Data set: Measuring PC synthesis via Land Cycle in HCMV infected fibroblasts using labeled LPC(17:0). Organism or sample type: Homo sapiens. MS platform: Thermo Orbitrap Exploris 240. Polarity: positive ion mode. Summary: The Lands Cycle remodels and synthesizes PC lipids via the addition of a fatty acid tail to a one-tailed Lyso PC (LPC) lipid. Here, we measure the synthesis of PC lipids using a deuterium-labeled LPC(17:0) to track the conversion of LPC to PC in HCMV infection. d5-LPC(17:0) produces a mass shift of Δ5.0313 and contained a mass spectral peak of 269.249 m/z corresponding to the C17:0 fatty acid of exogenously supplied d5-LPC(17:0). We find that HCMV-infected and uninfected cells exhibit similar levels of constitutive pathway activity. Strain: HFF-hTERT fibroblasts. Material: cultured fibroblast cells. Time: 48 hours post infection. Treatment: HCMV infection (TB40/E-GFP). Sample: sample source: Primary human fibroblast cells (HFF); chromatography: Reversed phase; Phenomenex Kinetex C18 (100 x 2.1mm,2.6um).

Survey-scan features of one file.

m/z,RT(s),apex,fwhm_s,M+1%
209.1171,76,6.9e4,6,-
604.5722,86,1.7e5,14,-
1016.2727,86,1.6e5,16,-
372.7379,86,1.2e5,16,-
457.7155,86,1.2e5,21,-
256.8206,86,1.2e5,24,-
459.7126,86,9.7e4,19,-
757.6646,86,9.4e4,12,-
763.5812,86,9.0e4,12,-
575.6296,86,9.0e4,24,-
755.6674,86,8.2e4,11,-
758.6259,86,7.9e4,8,-
428.6995,86,7.7e4,12,-
370.7409,86,7.6e4,19,-
776.4504,86,7.4e4,21,-
399.7570,86,7.3e4,17,-
782.4414,86,6.5e5,20,-
777.4861,86,3.1e5,16,22
767.5756,86,2.2e5,10,-
432.6936,86,2.1e5,14,-
548.6108,86,1.7e5,17,-
769.5730,86,1.5e5,14,-
633.5881,86,1.4e5,24,-
776.5245,86,1.3e5,14,-
867.4186,86,1.2e5,17,-
762.6200,86,1.2e5,10,-
764.6169,86,1.1e5,7,-
546.6138,86,1.1e5,23,-
753.4621,86,1.0e5,9,-
801.5467,86,9.8e4,11,-
720.4890,86,9.2e4,16,-
723.4848,86,8.8e4,8,-
573.6327,86,8.6e4,27,-
771.5698,86,8.4e4,10,-
670.5189,86,8.3e4,16,-
1331.0890,86,7.7e4,10,-
948.4026,86,6.9e4,11,-
1285.2840,86,6.8e4,12,-
1074.2319,86,6.8e4,13,-
800.5102,86,6.7e4,16,-
1370.0183,86,6.6e4,12,-
1068.3147,86,6.4e4,19,-
455.7184,86,6.3e4,22,-
658.6099,86,6.3e4,11,-
752.7091,86,6.0e4,9,-
784.4385,87,5.8e5,15,17
664.5276,87,2.2e5,14,28
842.3966,87,2.2e5,11,-
606.5693,87,2.0e5,17,-
954.3200,87,1.7e5,12,-
773.4920,87,1.6e5,12,-
896.3612,87,1.6e5,13,-
1301.1120,87,1.5e5,10,-
804.5054,87,1.4e5,20,-
768.5365,87,1.3e5,12,-
810.4224,87,1.1e5,10,-
1309.0994,87,1.1e5,13,-
1043.2919,87,1.1e5,15,-
1296.1569,87,1.0e5,13,-
610.5632,87,9.9e4,24,-
631.5910,87,9.5e4,14,-
836.4057,87,9.0e4,7,-
515.6740,87,8.8e4,28,-
1366.0234,87,8.8e4,11,-
981.3389,87,8.6e4,16,-
1302.0739,87,8.4e4,12,-
809.4240,87,8.3e4,7,-
755.4590,87,8.2e4,7,-
1339.0771,87,8.1e4,21,-
794.5944,87,7.8e4,20,-
1304.1439,87,7.5e4,9,-
952.3963,87,7.5e4,17,-
759.6617,87,7.4e4,9,-
1064.3203,87,6.7e4,10,-
869.3787,87,6.7e4,8,75
1278.3315,87,6.7e4,7,-
728.4774,87,6.6e4,9,-
790.4296,87,6.5e4,10,-
486.6580,87,6.5e4,18,-
955.3557,87,6.5e4,12,-
1250.1057,87,5.9e4,7,-
780.4444,88,5.4e5,24,20
1308.0644,88,3.5e5,13,-
775.4892,88,3.0e5,15,-
1310.0617,88,2.7e5,11,-
956.3168,88,2.5e5,10,18
772.5307,88,2.5e5,12,-
960.3112,88,2.0e5,13,-
1304.0704,88,2.0e5,12,-
1303.1091,88,1.7e5,10,-
608.5664,88,1.6e5,23,-
838.4027,88,1.6e5,14,46
1018.2695,88,1.6e5,10,-
844.3938,88,1.6e5,10,-
902.3521,88,1.5e5,16,-
1300.1504,88,1.4e5,10,-
1305.1058,88,1.4e5,12,-
662.5306,88,1.3e5,18,-
788.4324,88,1.3e5,16,-
1014.2755,88,1.2e5,19,-
811.4209,88,1.2e5,8,-
812.4194,88,1.1e5,8,73
1291.2009,88,1.1e5,12,-
517.6711,88,9.8e4,16,-
799.5497,88,9.7e4,9,-
952.3232,88,9.4e4,12,-
1012.2786,88,9.3e4,19,-
1283.2872,88,9.3e4,10,-
1020.2671,88,9.1e4,17,-
1288.2432,88,8.9e4,12,-
1066.3177,88,8.8e4,12,-
953.3587,88,8.7e4,12,-
1134.1875,88,8.4e4,12,-
894.3640,88,8.0e4,16,-
780.9624,88,7.5e4,9,-
1315.2620,88,7.5e4,12,-
751.4651,88,7.3e4,6,-
795.5551,88,7.0e4,12,-
1368.0198,88,7.0e4,12,-
1324.2107,88,6.8e4,7,-
794.9526,88,6.7e4,9,-
779.9638,88,6.6e4,7,-
1076.2293,88,6.2e4,11,-
542.6930,88,6.0e4,10,-
1306.0673,89,3.3e5,12,-
1312.0583,89,2.7e5,10,-
900.3552,89,2.2e5,12,-
783.4402,89,1.9e5,8,-
811.4573,89,1.8e5,23,-
765.5783,89,1.7e5,13,-
490.6521,89,1.6e5,16,-
760.6229,89,1.4e5,11,-
1335.0831,89,1.3e5,19,-
1314.0555,89,1.1e5,13,-
987.3302,89,1.0e5,16,-
797.5525,89,9.9e4,22,-
1297.1915,89,8.8e4,11,-
1286.2459,89,8.5e4,12,-
1299.1147,89,8.3e4,12,-
1039.2977,89,7.1e4,16,-
1284.2484,89,6.8e4,10,-
796.5917,89,6.8e4,12,-
904.3493,89,6.7e4,13,-
519.6682,89,6.7e4,16,-
834.4821,89,6.5e4,21,-
1070.2749,89,6.1e4,6,-
1316.2232,89,6.0e4,7,-
779.4831,90,2.8e5,16,21
840.3997,90,2.3e5,12,29
774.5277,90,2.2e5,13,-
898.3582,90,2.1e5,14,-
770.5337,90,2.0e5,13,-
807.4633,90,2.0e5,25,-
722.4860,90,1.6e5,12,-
1298.1536,90,1.6e5,12,-
925.3771,90,1.4e5,16,-
983.3361,90,1.2e5,19,-
1293.1982,90,1.2e5,10,-
1295.1953,90,1.1e5,11,-
1307.1030,90,1.1e5,12,-
778.5213,90,1.0e5,10,-
635.5851,90,1.0e5,19,-
923.3800,90,1.0e5,18,-
865.4215,90,9.3e4,16,51
1328.1303,90,9.0e4,20,-
1330.1277,90,8.9e4,13,-
1302.1468,90,8.5e4,18,-
1310.3062,90,8.0e4,8,-
257.2668,90,7.9e4,23,-
792.5972,90,7.7e4,24,-
1290.2399,90,7.7e4,12,-
1327.1698,90,7.4e4,12,-
951.3616,90,7.1e4,11,-
577.6267,90,6.9e4,20,-
1318.2201,90,6.9e4,12,-
781.9607,90,6.6e4,7,-
808.4988,90,6.4e4,17,-
1332.1247,90,6.1e4,15,-
823.9320,90,6.1e4,7,76
1321.1780,90,6.0e4,13,-
520.3325,90,5.9e4,9,-
809.4603,91,2.2e5,21,-
430.6965,91,1.7e5,24,-
724.4831,91,1.5e5,14,48
668.5219,91,1.2e5,21,-
985.3330,91,1.2e5,21,-
374.7349,91,1.2e5,21,-
691.5464,91,1.1e5,12,-
752.4638,91,8.5e4,8,-
1294.1597,91,8.4e4,12,-
795.9513,91,8.1e4,6,73
1045.2888,91,8.1e4,19,-
1364.0261,91,8.0e4,14,-
1325.1726,91,7.9e4,12,-
1289.2041,91,7.1e4,12,-
1132.1898,91,6.8e4,16,-
954.3931,91,6.5e4,16,-
1320.2160,91,6.5e4,25,-
258.8177,91,6.4e4,21,-
1322.2143,91,6.2e4,12,-
1292.2368,91,6.1e4,10,-
846.3907,91,6.1e4,13,-
778.4474,91,2.9e5,18,-
962.3082,91,1.1e5,16,-
802.5090,91,1.0e5,20,-
1041.2948,91,9.0e4,16,-
254.8236,91,8.8e4,14,-
952.3603,91,8.3e4,7,-
806.5022,91,8.2e4,16,-
950.3993,91,7.4e4,11,-
335.1059,91,7.2e4,24,-
956.8346,91,6.0e4,7,-
1360.1050,91,6.0e4,21,-
564.3586,91,6.0e4,20,-
217.1046,92,2.3e5,17,-
488.6551,92,1.5e5,20,-
1333.0862,92,1.4e5,19,-
1337.0800,92,1.1e5,17,-
693.5435,92,1.1e5,15,-
783.4772,92,9.8e4,15,-
283.1750,92,6.8e4,15,-
1070.3110,92,5.9e4,13,-
805.4662,93,1.4e5,18,-
550.6078,93,1.3e5,19,-
434.6906,93,9.7e4,21,-
492.6492,93,9.0e4,26,-
1323.1751,93,7.4e4,11,-
1072.2351,93,6.3e4,11,-
781.4800,94,1.5e5,21,-
813.4543,95,1.1e5,16,-
927.3742,95,1.1e5,17,-
521.1723,95,6.9e4,12,-
869.4154,95,6.7e4,18,-
215.0890,95,6.0e4,12,-
229.1046,95,6.7e5,16,9
287.1464,95,4.8e5,15,12
257.0995,95,1.3e5,21,-
273.1308,95,1.3e5,12,-
370.2951,95,1.1e5,21,-
253.1046,95,9.4e4,22,-
231.1202,95,9.4e4,14,-
244.1010,95,7.8e4,12,-
453.3435,95,6.1e4,12,-
217.0854,95,6.0e4,9,-
357.0879,95,5.9e4,6,-
259.1322,96,2.4e5,8,-
245.0973,96,1.1e5,13,-
357.2828,96,9.0e4,7,-
689.5493,96,8.7e4,18,-
1101.2512,96,8.4e4,6,-
836.4790,96,8.2e4,15,-
751.5019,96,7.7e4,25,-
331.1726,96,7.7e4,12,-
660.6071,96,6.6e4,18,-
520.1687,97,2.0e5,16,-
201.1097,97,8.0e4,11,-
217.1070,97,7.5e4,23,-
258.1359,97,6.7e4,11,-
259.1514,97,6.6e4,19,-
685.2836,97,6.6e4,23,-
353.2223,98,2.0e5,16,38
238.1414,98,1.0e5,20,-
267.1204,98,8.8e4,25,-
335.1252,98,7.1e4,16,-
317.1742,99,4.7e5,16,20
356.2795,99,4.3e5,21,-
233.0783,99,2.5e5,9,-
201.0905,99,1.6e5,12,-
316.1776,99,1.2e5,12,-
475.1573,99,1.2e5,13,-
239.0889,99,1.0e5,12,-
289.1621,99,1.0e5,11,-
216.9227,99,9.4e4,23,-
367.1321,99,9.0e4,30,-
251.0887,99,7.9e4,12,-
749.5047,99,7.3e4,27,-
361.1814,99,6.5e4,7,-
432.2804,99,5.9e4,18,-
266.1725,100,5.4e5,2,-
345.1883,100,3.3e5,15,20
257.1359,100,3.2e5,10,-
329.1933,100,2.8e5,13,-
310.2304,100,2.6e5,21,-
403.2301,100,1.7e5,13,-
470.2019,100,1.6e5,21,-
213.1097,100,1.1e5,19,-
483.2716,100,1.0e5,25,-
431.0947,100,9.3e4,17,-
243.1202,100,8.4e4,21,-
251.1852,100,6.4e4,22,-
283.1151,100,6.2e4,16,-
281.1746,100,1.2e5,7,-
226.9515,100,8.4e4,21,-
834.2374,100,7.1e4,25,-
321.0943,100,6.1e4,18,-
209.0784,101,9.4e4,22,-
333.1307,101,6.4e4,21,-
423.2142,102,1.4e5,24,-
237.1097,102,9.8e4,26,-
520.3328,102,6.0e4,7,-
235.0941,103,2.4e5,20,-
271.1515,103,1.7e5,14,-
241.1046,103,1.7e5,18,-
255.1202,103,9.2e4,16,-
229.1410,103,9.1e4,12,-
283.1514,103,8.5e4,26,-
473.1441,103,7.6e4,28,-
450.2332,103,7.0e4,20,-
324.2380,103,6.5e4,13,-
471.2141,103,6.3e4,16,-
315.1777,104,3.8e5,13,24
211.0941,104,1.5e5,19,-
381.2483,104,1.4e5,16,-
387.2352,104,1.3e5,8,-
375.2160,104,1.3e5,12,-
223.0941,104,1.3e5,18,-
413.2661,104,1.0e5,21,-
337.2220,104,9.0e4,20,-
354.2486,104,8.6e4,17,-
602.2958,104,6.2e4,7,-
447.2927,105,2.7e5,11,-
373.2195,105,2.3e5,13,-
398.2749,105,2.1e5,22,-
225.1097,105,2.1e5,21,-
382.2799,105,2.0e5,28,-
453.1754,105,1.7e5,28,-
359.2040,105,1.5e5,7,-
227.1253,105,1.1e5,18,-
295.1513,105,1.1e5,10,-
233.1747,105,9.2e4,21,-
271.1152,105,9.1e4,16,-
433.2580,105,9.1e4,6,-
461.2721,105,6.1e4,7,-
252.1570,105,2.6e5,15,17
282.2038,105,2.2e5,12,-
514.3585,105,1.7e5,28,-
440.3217,105,9.5e4,25,-
417.2458,105,8.8e4,16,-
311.1464,105,7.9e4,20,-
363.1567,105,6.0e4,21,-
255.1567,106,6.4e4,24,-
368.2645,107,1.7e5,28,-
456.3166,107,1.6e5,29,28
207.0992,107,6.9e4,7,-
412.2905,108,3.6e5,25,-
425.3108,108,3.1e5,23,-
226.1801,108,2.6e5,27,19
250.1777,108,2.3e5,12,-
269.1358,108,1.3e5,21,-
261.1096,109,3.7e5,14,-
253.1410,109,1.1e5,32,-
448.2961,109,7.7e4,11,-
209.1148,109,1.4e5,17,-
241.1410,109,8.5e4,19,-
279.1565,109,7.5e4,22,-
251.0890,109,7.0e4,17,-
211.1304,109,7.0e4,18,-
347.1828,109,6.4e4,18,-
265.1409,110,1.5e5,22,-
277.1408,110,1.1e5,18,-
281.1358,110,8.1e4,22,-
313.1620,110,7.0e4,18,-
359.1829,110,6.1e4,16,-
323.2063,110,6.0e4,24,-
381.1672,111,7.8e4,25,-
217.0811,111,7.2e4,19,-
319.1514,112,1.6e5,26,-
251.1253,112,1.6e5,25,-
441.2154,112,1.4e5,10,-
281.1748,112,1.3e5,19,-
219.0967,112,8.0e4,28,-
573.4035,112,7.3e4,29,-
207.1380,112,6.1e4,35,-
501.3826,113,5.5e5,29,-
237.1461,113,1.6e5,21,-
267.1566,113,1.1e5,12,-
265.1772,113,9.9e4,9,-
413.2938,113,9.6e4,11,-
247.1071,113,8.4e4,7,-
337.1620,113,8.0e4,21,-
293.1721,113,7.2e4,15,-
341.1933,113,6.1e4,4,-
317.1358,114,2.0e5,12,-
441.2246,114,2.0e5,22,36
345.2034,114,1.6e5,14,-
823.3137,114,1.4e5,10,53
239.1253,114,1.2e5,17,-
361.1985,114,1.2e5,18,-
294.2038,114,1.1e5,4,-
225.1461,114,6.9e4,12,-
239.1618,114,6.4e4,35,-
440.2120,114,4.0e5,8,-
223.1305,114,1.5e5,16,-
505.3346,114,1.4e5,10,-
507.1988,114,1.2e5,4,-
254.2114,114,1.0e5,5,-
207.1743,114,7.8e4,30,-
274.2740,115,1.9e5,5,-
206.1306,115,1.6e5,5,-
605.3273,115,1.4e5,17,43
